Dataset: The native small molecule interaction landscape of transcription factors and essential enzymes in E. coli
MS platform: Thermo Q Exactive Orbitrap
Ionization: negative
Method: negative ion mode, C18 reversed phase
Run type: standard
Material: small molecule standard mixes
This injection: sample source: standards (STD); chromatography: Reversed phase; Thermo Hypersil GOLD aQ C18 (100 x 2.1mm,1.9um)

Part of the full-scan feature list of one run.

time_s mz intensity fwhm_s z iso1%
41 512.852 5.2e4 4 - -
41 490.873 4.6e4 5 - -
41 586.819 4.3e4 4 - -
41 456.861 4.3e4 6 - -
41 193.926 3.8e4 8 - -
41 258.916 3.0e4 10 - -
41 546.861 3.0e4 11 - -
41 232.914 2.5e4 7 - -
42 443.077 8.4e4 4 - -
42 376.878 6.1e4 15 - -
42 613.927 5.4e4 5 - -
42 574.823 5.3e4 8 - -
42 616.839 5.2e4 22 - -
42 348.928 4.6e4 8 - -
42 406.905 4.2e4 12 - -
42 460.881 3.6e4 9 - -
42 271.048 3.2e4 5 - -
43 435.931 1.1e5 5 - -
43 617.904 9.8e4 5 - -
43 555.934 8.3e4 5 - -
43 476.860 8.2e4 12 - -
43 505.048 8.1e4 4 - -
43 279.972 8.1e4 5 - -
43 220.022 7.9e4 4 - -
43 352.905 7.1e4 13 - -
43 293.994 6.7e4 4 - -
43 395.986 6.5e4 6 - -
43 562.838 6.5e4 10 - -
43 367.991 6.1e4 4 - -
43 469.057 5.8e4 4 - -
43 266.028 5.5e4 5 - -
43 243.996 5.2e4 4 - -
43 342.011 5.2e4 7 - -
43 537.931 4.7e4 8 - -
43 346.902 4.7e4 11 - -
43 298.000 4.4e4 4 - -
43 295.945 4.4e4 5 - -
43 679.874 4.4e4 5 - -
43 565.889 4.1e4 5 - -
43 558.845 3.3e4 6 - -
43 449.985 2.7e4 4 - -
43 290.941 2.6e4 13 - -
43 451.974 2.5e4 4 - -
44 518.831 6.7e4 14 - -
44 482.863 6.4e4 15 - -
44 202.960 5.5e4 26 - -
44 490.858 5.5e4 16 - -
44 525.943 5.4e4 5 - -
44 380.899 4.7e4 11 - -
44 522.809 4.6e4 12 - -
44 416.903 3.6e4 10 - -
44 590.835 3.6e4 11 - -
44 550.851 3.4e4 12 - -
44 334.015 2.9e4 6 - -
44 409.931 2.8e4 5 - -
44 275.995 2.8e4 8 - -
45 492.831 3.9e4 10 - -
46 212.064 8.3e4 4 - -
46 342.023 7.7e4 5 - -
46 533.953 7.6e4 5 - -
46 471.981 5.5e4 5 - -
46 392.851 5.1e4 13 - -
46 388.016 5.0e4 5 - -
46 154.973 3.7e4 17 - -
46 373.960 3.6e4 6 - -
46 250.062 3.5e4 4 - -
46 436.865 3.2e4 16 - -
46 324.881 2.8e4 16 - -
46 349.917 2.5e4 12 - -
47 280.961 5.6e4 27 - -
47 258.058 4.6e4 5 - -
47 412.872 3.8e4 11 - -
47 606.818 3.5e4 14 - -
47 272.899 3.3e4 20 - -
47 182.945 2.5e4 11 - -
47 279.894 2.4e4 13 - -
47 565.832 2.3e4 11 - -
47 274.963 2.3e4 14 - -
47 451.847 2.2e4 9 - -
47 188.932 1.6e4 6 - -
48 326.902 5.1e4 64 - -
48 412.893 3.7e4 13 - -
48 549.854 3.5e4 8 - -
48 342.915 3.4e4 12 - -
48 470.877 3.3e4 14 - -
48 255.008 2.8e4 18 - -
48 288.979 2.8e4 22 - -
48 292.891 2.7e4 38 - -
48 210.005 2.5e4 18 - -
48 403.917 2.2e4 7 - -
48 263.938 1.7e4 6 - -
49 424.844 7.9e4 16 - -
49 694.787 4.9e4 14 - -
49 205.839 4.4e4 22 - -
49 215.868 3.4e4 16 - -
49 466.856 2.8e4 11 - -
49 580.801 2.8e4 9 - -
49 440.815 2.7e4 16 - -
49 326.864 2.7e4 32 - -
49 262.929 2.6e4 21 - -
49 532.873 2.5e4 10 - -
49 208.950 2.2e4 18 - -
49 282.907 2.2e4 19 - -
49 678.810 2.1e4 6 - -
49 318.892 1.9e4 6 - -
49 256.988 1.9e4 10 - -
49 252.878 1.7e4 17 - -
49 243.909 1.6e4 23 - -
51 538.830 6.0e4 15 - -
51 292.913 4.7e4 20 - -
51 308.891 4.0e4 17 - -
51 652.758 4.0e4 13 - -
51 410.918 4.0e4 17 - -
51 584.778 3.5e4 16 - -
51 624.809 3.4e4 12 - -
51 636.778 2.7e4 9 - -
51 376.909 2.7e4 11 - -
51 442.841 2.7e4 17 - -
51 328.925 2.4e4 21 - -
51 386.895 2.4e4 11 - -
51 582.824 2.4e4 12 - -
51 404.914 2.3e4 6 - -
51 366.888 2.2e4 10 - -
51 338.930 2.1e4 11 - -
51 554.828 2.1e4 8 - -
51 171.138 1.9e4 39 - -
51 280.904 1.8e4 7 - -
51 238.965 1.8e4 11 - -
52 422.871 1.0e5 15 1 30
52 260.993 8.8e4 6 - -
52 392.896 8.4e4 18 - -
52 552.828 6.7e4 13 - -
52 412.837 6.1e4 11 - -
52 398.898 6.0e4 12 - -
52 268.940 5.8e4 17 - -
52 232.937 5.6e4 33 - -
52 265.014 5.1e4 6 - -
52 522.847 4.9e4 13 - -
52 400.886 4.7e4 10 - -
52 242.934 4.7e4 14 - -
52 426.892 4.5e4 13 - -
52 500.848 4.1e4 17 - -
52 446.848 4.1e4 13 - -
52 496.846 3.8e4 11 - -
52 554.802 3.4e4 11 1 53
52 536.832 3.1e4 13 - -
52 264.963 3.0e4 15 - -
52 608.831 3.0e4 10 - -
52 296.934 2.9e4 18 - -
52 352.870 2.8e4 12 - -
52 546.828 2.7e4 9 - -
52 668.789 2.6e4 12 - -
52 345.099 2.6e4 7 - -
52 358.888 2.5e4 10 - -
52 646.783 2.4e4 8 - -
52 227.961 2.4e4 16 - -
52 157.049 2.3e4 17 - -
52 482.828 2.3e4 10 - -
52 480.870 2.2e4 8 - -
52 322.941 2.2e4 18 - -
52 269.972 2.2e4 17 - -
52 450.879 2.1e4 13 - -
52 468.851 2.1e4 9 - -
52 228.927 2.1e4 7 - -
52 530.846 2.1e4 6 - -
52 242.916 2.0e4 17 - -
52 250.907 1.9e4 9 - -
52 404.848 1.8e4 5 - -
52 182.971 1.8e4 8 - -
52 256.938 1.7e4 7 - -
52 274.889 1.7e4 14 - -
52 572.799 1.6e4 6 - -
52 270.936 1.6e4 14 - -
52 444.792 1.6e4 17 - -
53 310.924 9.5e4 21 - -
53 442.870 9.1e4 16 - -
53 286.913 9.1e4 16 - -
53 516.825 8.9e4 17 - -
53 268.903 5.9e4 18 - -
53 499.030 5.9e4 9 - -
53 270.929 5.1e4 16 - -
53 390.950 4.5e4 5 - -
53 350.911 4.4e4 14 - -
53 300.889 3.4e4 15 - -
53 430.870 3.1e4 15 - -
53 576.806 2.9e4 13 - -
53 373.867 2.8e4 19 - -
53 456.818 2.8e4 17 - -
53 652.809 2.6e4 11 - -
53 298.933 2.6e4 17 - -
53 466.816 2.5e4 15 - -
53 353.095 2.5e4 5 - -
53 194.904 2.5e4 18 - -
53 339.039 2.4e4 8 - -
53 442.883 2.3e4 7 - -
53 274.947 2.3e4 17 - -
53 406.893 2.3e4 9 - -
53 209.961 2.3e4 25 - -
53 390.900 2.3e4 18 - -
53 542.796 2.2e4 7 - -
53 292.958 2.1e4 17 - -
53 294.946 2.0e4 19 - -
53 383.863 2.0e4 10 - -
53 273.967 1.9e4 18 - -
53 340.835 1.7e4 8 - -
53 174.864 1.7e4 11 - -
53 437.865 1.6e4 7 - -
53 384.842 1.5e4 6 - -
53 162.944 1.5e4 6 - -
53 464.816 1.4e4 8 - -
54 174.828 7.3e4 22 - -
54 544.833 6.9e4 11 - -
54 474.841 5.4e4 13 - -
54 256.922 4.7e4 16 - -
54 370.890 3.9e4 20 - -
54 294.902 2.7e4 12 - -
54 457.819 2.6e4 13 - -
54 428.880 2.6e4 6 - -
54 332.862 2.5e4 14 - -
54 268.918 2.4e4 14 - -
54 454.839 2.3e4 11 - -
54 291.883 1.9e4 15 - -
54 423.077 1.7e4 4 - -
55 316.889 5.4e4 17 - -
55 386.868 5.2e4 40 - -
55 179.959 4.6e4 32 - -
55 346.880 3.9e4 14 - -
55 424.867 3.4e4 14 - -
55 268.886 3.1e4 59 - -
55 526.828 2.4e4 14 - -
55 362.895 2.4e4 17 - -
55 296.868 2.3e4 18 - -
55 382.865 2.3e4 6 - -
55 428.820 2.1e4 17 - -
55 279.918 2.1e4 18 - -
55 393.897 1.7e4 8 - -
55 256.878 1.6e4 10 - -
55 470.816 1.4e4 4 - -
56 214.926 1.1e5 35 - -
56 212.915 6.2e4 33 - -
56 486.792 4.6e4 18 - -
56 327.861 3.7e4 23 - -
56 330.921 3.5e4 38 - -
56 246.968 2.7e4 20 - -
56 402.840 2.6e4 25 - -
56 279.942 2.3e4 21 - -
56 448.842 2.2e4 13 - -
56 288.909 1.9e4 19 - -
56 328.906 1.8e4 16 - -
56 334.855 1.7e4 11 - -
56 321.953 1.6e4 15 - -
56 302.979 1.5e4 13 - -
57 677.914 2.6e4 7 - -
57 482.157 2.2e4 7 - -
57 276.944 1.7e4 10 - -
57 334.030 1.2e4 5 - -
58 547.955 9.0e4 10 - -
58 366.029 7.5e4 7 - -
58 379.991 7.3e4 9 - -
58 371.992 6.4e4 11 - -
58 394.024 5.9e4 7 - -
58 348.019 5.1e4 8 - -
58 187.860 4.5e4 19 - -
58 207.836 4.5e4 24 - -
58 531.978 4.4e4 9 - -
58 483.952 4.2e4 9 - -
58 521.956 3.7e4 9 - -
58 322.949 3.6e4 28 - -
58 517.922 3.4e4 5 - -
58 527.959 2.8e4 9 - -
58 477.976 2.7e4 7 - -
58 310.914 2.6e4 16 - -
58 364.014 2.5e4 10 - -
58 567.905 2.0e4 5 - -
58 501.946 1.9e4 6 - -
58 681.889 1.6e4 5 - -
59 218.061 1.0e5 9 - -
59 387.965 8.9e4 10 - -
59 407.969 7.0e4 10 - -
59 292.033 6.6e4 10 - -
59 597.938 6.3e4 9 - -
59 304.012 5.9e4 9 - -
59 433.970 5.8e4 9 - -
59 214.017 5.5e4 10 - -
59 320.056 5.5e4 7 - -
59 467.979 5.0e4 10 - -
59 274.051 4.8e4 7 - -
59 377.151 4.6e4 6 - -
59 405.146 3.8e4 4 - -
59 159.078 3.5e4 9 - -
59 356.015 3.4e4 10 - -
59 261.005 3.4e4 7 - -
59 285.952 3.4e4 6 - -
59 214.039 3.2e4 9 - -
59 444.007 3.1e4 7 - -
59 421.991 3.0e4 9 - -
59 260.007 2.9e4 9 - -
59 324.033 2.8e4 5 - -
59 198.061 2.7e4 9 - -
59 390.963 2.4e4 7 - -
59 368.025 2.4e4 7 - -
59 469.111 2.3e4 7 - -
59 495.987 2.1e4 4 - -
59 409.966 2.1e4 6 - -
59 661.039 2.0e4 4 - -
59 296.038 2.0e4 6 - -
59 308.074 1.9e4 5 - -
59 306.035 1.9e4 4 - -
59 519.923 1.8e4 6 - -
59 551.931 1.8e4 7 - -
59 220.056 1.4e4 4 - -
59 521.053 1.4e4 5 - -
60 391.999 8.0e4 10 - -
60 356.027 7.7e4 10 - -
60 452.002 7.0e4 7 1 24
60 385.146 6.1e4 6 - -
60 307.989 6.1e4 9 - -
60 247.978 5.4e4 7 - -
60 283.955 5.2e4 7 - -
60 391.095 4.7e4 6 - -
60 389.965 4.7e4 10 - -
60 339.153 4.1e4 6 - -
60 277.884 3.9e4 20 - -
60 420.021 3.8e4 9 - -
60 485.986 3.5e4 9 - -
60 376.022 3.4e4 11 - -
60 514.208 3.4e4 5 - -
60 353.995 3.2e4 9 - -
60 314.049 3.1e4 7 - -
60 176.825 3.0e4 16 - -
60 370.039 3.0e4 6 - -
60 279.881 2.9e4 18 - -
60 166.832 2.8e4 27 - -
60 189.857 2.8e4 16 - -
60 392.026 2.8e4 9 - -
60 515.104 2.7e4 5 - -
60 394.044 2.6e4 6 - -
60 371.091 2.4e4 5 - -
60 318.884 2.3e4 15 - -
60 322.045 2.2e4 10 - -
60 417.096 2.2e4 4 - -
60 228.054 2.0e4 7 - -
60 522.027 2.0e4 5 - -
60 505.979 1.9e4 10 - -
60 437.947 1.8e4 7 - -
60 355.118 1.8e4 6 - -
60 455.128 1.7e4 4 - -
60 537.927 1.6e4 5 - -
60 193.637 1.4e4 4 - -
61 392.070 4.1e4 10 - -
61 232.005 3.8e4 9 - -
61 237.002 3.2e4 12 - -
61 262.034 2.0e4 9 - -
61 230.882 1.9e4 31 - -
61 216.040 1.9e4 6 - -
61 267.982 1.6e4 11 - -
61 348.061 1.5e4 9 - -
61 423.941 1.5e4 7 - -
61 499.952 1.4e4 5 - -
62 158.846 3.9e4 35 - -
62 186.873 1.4e4 19 - -
62 310.887 1.4e4 20 - -
62 204.966 1.1e4 30 - -
63 346.960 1.5e4 9 - -
63 328.889 1.3e4 33 - -
63 217.015 8.2e3 17 - -
64 408.943 4.0e4 21 - -
64 378.910 2.2e4 15 - -
64 232.924 1.8e4 91 - -
64 268.957 1.7e4 22 - -
64 388.864 1.5e4 47 - -
64 272.883 1.2e4 20 - -
64 394.867 1.0e4 9 - -
64 150.030 1.0e4 15 - -
65 165.022 7.0e4 29 - -
65 290.893 2.9e4 28 - -
65 151.022 1.8e4 18 - -
65 360.840 1.2e4 18 - -
66 354.051 9.0e4 8 1 15
66 294.971 4.7e4 8 - -
66 484.009 3.0e4 7 - -
66 500.882 2.0e4 9 - -
66 294.980 1.8e4 36 - -
66 490.856 1.3e4 9 - -
66 344.022 1.2e4 4 - -
66 322.965 7.3e3 6 - -
66 217.002 6.8e3 23 - -
68 244.988 8.1e4 8 1 9
68 354.947 5.6e4 8 1 18
68 216.993 4.0e4 9 - -
68 184.876 3.8e4 82 - -
68 256.939 3.7e4 8 - -
68 420.907 3.6e4 8 - -
68 344.996 3.5e4 8 - -
68 274.971 3.2e4 8 - -
68 372.948 2.6e4 8 - -
68 436.879 2.5e4 8 - -
68 390.873 1.7e4 8 - -
68 236.972 1.6e4 29 - -
68 550.865 1.5e4 8 - -
